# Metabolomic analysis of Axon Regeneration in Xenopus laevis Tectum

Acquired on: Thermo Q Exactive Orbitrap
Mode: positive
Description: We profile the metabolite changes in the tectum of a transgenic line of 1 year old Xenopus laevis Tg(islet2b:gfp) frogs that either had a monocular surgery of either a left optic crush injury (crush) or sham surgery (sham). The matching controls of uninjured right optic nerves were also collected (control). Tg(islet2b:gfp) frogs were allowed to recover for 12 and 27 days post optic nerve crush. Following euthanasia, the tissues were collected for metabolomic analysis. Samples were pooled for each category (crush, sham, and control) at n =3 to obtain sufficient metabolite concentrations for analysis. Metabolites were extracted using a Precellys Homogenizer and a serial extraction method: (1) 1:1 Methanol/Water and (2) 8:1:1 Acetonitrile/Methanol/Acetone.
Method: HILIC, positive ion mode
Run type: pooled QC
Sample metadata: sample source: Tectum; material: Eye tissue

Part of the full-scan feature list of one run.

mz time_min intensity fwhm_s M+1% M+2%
277.104 2.29 1.3e5 7 - -
195.148 2.29 1.3e5 8 - -
126.127 2.29 1.3e5 8 - -
270.278 2.29 1.3e5 8 15 -
291.215 2.29 1.2e5 8 - -
160.132 2.29 1.0e5 7 - -
127.123 2.29 1.0e5 9 - -
312.288 2.29 1.0e5 8 - -
629.311 2.29 9.5e4 6 - -
296.293 2.29 9.4e4 6 - -
233.077 2.29 9.4e4 7 - -
158.153 2.29 8.8e4 9 - -
313.197 2.29 8.8e4 8 - -
641.363 2.29 8.5e4 8 33 -
129.138 2.29 8.0e4 7 - -
146.980 2.29 7.8e4 9 - -
340.319 2.29 7.8e4 9 - -
301.074 2.29 7.5e4 23 - -
155.117 2.29 7.3e4 9 - -
359.221 2.29 7.3e4 9 - -
188.164 2.29 7.2e4 5 - -
91.053 2.29 6.9e4 11 - -
121.974 2.29 6.7e4 5 - -
675.324 2.29 6.7e4 4 - -
150.127 2.29 6.7e4 5 - -
277.076 2.29 6.6e4 9 - -
172.979 2.29 6.5e4 5 - -
122.096 2.29 6.5e4 9 - -
148.096 2.29 6.4e4 10 - -
172.169 2.29 6.0e4 8 - -
244.190 2.29 5.9e4 7 - -
509.285 2.29 5.9e4 4 - -
193.180 2.29 5.8e4 10 - -
202.179 2.29 5.7e4 9 - -
228.231 2.29 5.6e4 8 - -
134.096 2.29 5.3e4 4 - -
255.155 2.29 5.3e4 9 - -
543.246 2.29 5.0e4 7 - -
303.140 2.29 5.0e4 4 - -
302.283 2.29 5.0e4 9 - -
186.184 2.29 5.0e4 7 - -
162.127 2.29 4.6e4 5 - -
155.154 2.29 4.6e4 9 - -
159.112 2.29 4.3e4 8 - -
148.132 2.29 4.3e4 15 - -
207.074 2.29 4.2e4 9 - -
107.967 2.29 4.2e4 14 - -
169.169 2.29 4.0e4 18 - -
158.963 2.29 4.0e4 5 - -
212.200 2.29 4.0e4 8 - -
240.966 2.29 3.7e4 9 - -
350.185 2.29 3.7e4 7 - -
285.326 2.29 3.7e4 9 - -
156.041 2.29 3.6e4 8 - -
183.161 2.29 3.5e4 14 - -
116.143 2.29 3.5e4 12 - -
130.122 2.29 3.5e4 9 - -
243.286 2.29 3.4e4 9 - -
174.184 2.29 3.4e4 9 - -
183.148 2.29 3.2e4 10 - -
374.340 2.30 3.4e5 7 24 -
352.181 2.30 3.1e5 7 25 -
368.423 2.30 3.0e5 9 26 -
324.150 2.30 2.8e5 4 21 -
326.376 2.30 2.5e5 8 25 -
177.088 2.30 2.3e5 8 - -
198.097 2.30 2.3e5 8 - -
696.434 2.30 2.3e5 8 30 7
215.124 2.30 2.2e5 7 - -
240.179 2.30 2.0e5 9 9 -
409.181 2.30 1.7e5 8 19 -
318.278 2.30 1.6e5 9 28 -
212.148 2.30 1.6e5 9 - -
388.392 2.30 1.4e5 7 30 -
497.233 2.30 1.3e5 4 - -
366.290 2.30 1.1e5 8 24 26
541.259 2.30 9.9e4 4 - -
597.337 2.30 9.5e4 4 34 -
300.288 2.30 9.4e4 7 - -
336.235 2.30 8.4e4 8 - -
587.272 2.30 8.3e4 4 - -
478.291 2.30 8.1e4 7 - -
631.298 2.30 7.8e4 5 - -
132.003 2.30 7.8e4 4 - -
553.311 2.30 7.7e4 5 - -
362.246 2.30 7.7e4 13 28 -
421.315 2.30 7.5e4 7 - -
173.078 2.30 7.4e4 8 - -
330.314 2.30 7.0e4 7 - -
354.408 2.30 6.9e4 22 - -
368.350 2.30 6.8e4 9 - -
296.242 2.30 6.2e4 10 - -
717.363 2.30 6.0e4 7 33 -
268.211 2.30 5.9e4 8 - -
250.200 2.30 5.9e4 11 - -
449.285 2.30 5.9e4 4 - -
685.389 2.30 5.7e4 5 - -
571.298 2.30 5.1e4 4 - -
166.072 2.30 4.6e4 8 - -
701.390 2.30 4.3e4 11 - -
123.055 2.30 4.2e4 9 - -
524.313 2.30 3.9e4 7 - -
336.272 2.30 3.8e4 8 - -
719.349 2.30 3.7e4 7 - -
342.262 2.30 3.6e4 21 - -
71.082 2.30 3.6e4 8 - -
387.085 2.30 3.4e4 7 - -
276.268 2.30 3.3e4 6 - -
506.322 2.30 3.3e4 7 - -
87.100 2.31 3.1e5 5 - -
95.060 2.31 3.0e5 7 - -
81.045 2.31 2.4e5 9 - -
79.990 2.31 1.7e5 5 - -
69.045 2.31 1.4e5 7 - -
97.076 2.31 1.1e5 5 - -
101.107 2.31 6.7e4 5 - -
90.091 2.31 5.0e4 6 - -
97.040 2.31 5.0e4 8 - -
94.065 2.31 4.9e4 6 - -
108.081 2.31 4.1e4 12 - -
119.084 2.31 3.4e4 8 - -
111.091 2.33 2.1e5 9 - -
284.323 2.33 1.2e5 7 - -
114.127 2.33 9.5e4 10 - -
332.321 2.33 6.7e4 6 - -
233.174 2.33 5.1e4 10 - -
136.064 2.37 4.1e4 12 - -
106.086 2.42 5.6e4 13 - -
284.206 2.45 1.9e5 13 - -
136.060 2.45 1.1e5 7 - -
147.120 2.45 8.6e4 10 - -
283.174 2.45 8.5e4 4 - -
174.148 2.45 3.3e4 29 - -
372.242 2.48 1.1e5 21 - -
358.226 2.48 7.7e4 21 - -
87.100 2.49 2.3e5 5 - -
103.095 2.49 1.4e5 5 - -
90.977 2.49 1.0e5 6 - -
104.992 2.49 8.3e4 7 - -
101.107 2.49 6.1e4 6 - -
217.104 2.51 4.0e5 6 - -
298.345 2.51 2.9e5 23 25 -
195.122 2.51 2.7e5 4 - -
180.058 2.51 2.4e5 4 - -
251.184 2.51 2.2e5 4 13 -
215.124 2.51 2.1e5 5 - -
239.148 2.51 2.1e5 4 - -
198.097 2.51 1.9e5 8 - -
270.314 2.51 1.8e5 13 - -
340.392 2.51 1.4e5 26 - -
312.361 2.51 1.3e5 35 - -
283.174 2.51 1.1e5 4 - -
285.329 2.51 1.1e5 4 - -
291.215 2.51 1.0e5 7 - -
206.082 2.51 8.1e4 4 - -
233.174 2.51 6.7e4 4 - -
277.076 2.51 5.2e4 10 - -
330.314 2.51 4.9e4 10 - -
284.342 2.51 4.8e4 9 - -
172.979 2.51 4.5e4 11 - -
188.164 2.51 4.1e4 10 - -
167.092 2.51 3.6e4 10 - -
106.065 2.59 3.5e4 15 - -
81.045 2.61 3.5e5 8 - -
836.519 2.61 1.0e5 11 53 -
87.092 2.61 9.0e4 3 - -
82.053 2.61 6.3e4 8 - -
376.355 2.61 5.7e4 35 - -
103.095 2.63 2.1e5 4 - -
79.990 2.63 2.1e5 3 - -
69.045 2.63 1.5e5 4 - -
784.487 2.63 1.5e5 17 - -
97.076 2.63 1.3e5 7 - -
740.461 2.63 1.2e5 16 40 -
101.107 2.63 9.0e4 6 - -
101.115 2.63 8.2e4 9 - -
102.055 2.63 7.8e4 5 - -
330.198 2.63 5.8e4 17 - -
282.190 2.63 5.5e4 26 - -
272.293 2.63 4.5e4 26 - -
374.261 2.63 3.9e4 33 - -
343.338 2.63 3.9e4 10 - -
313.364 2.63 3.4e4 25 - -
761.390 2.63 3.3e4 13 - -
310.221 2.64 3.8e4 6 - -
137.042 2.65 4.0e4 4 - -
102.091 2.66 1.6e5 3 - -
103.095 2.68 1.1e5 3 - -
101.107 2.68 6.7e4 4 - -
79.990 2.69 2.2e5 6 - -
87.092 2.69 2.0e5 7 - -
115.123 2.69 4.1e4 10 - -
239.148 2.72 1.6e5 10 - -
283.174 2.72 8.5e4 4 - -
104.992 2.72 8.1e4 13 - -
175.001 2.75 3.9e5 10 - -
228.268 2.75 3.3e5 25 17 -
195.122 2.75 2.4e5 9 - -
180.058 2.75 2.3e5 8 - -
348.324 2.75 2.3e5 27 22 -
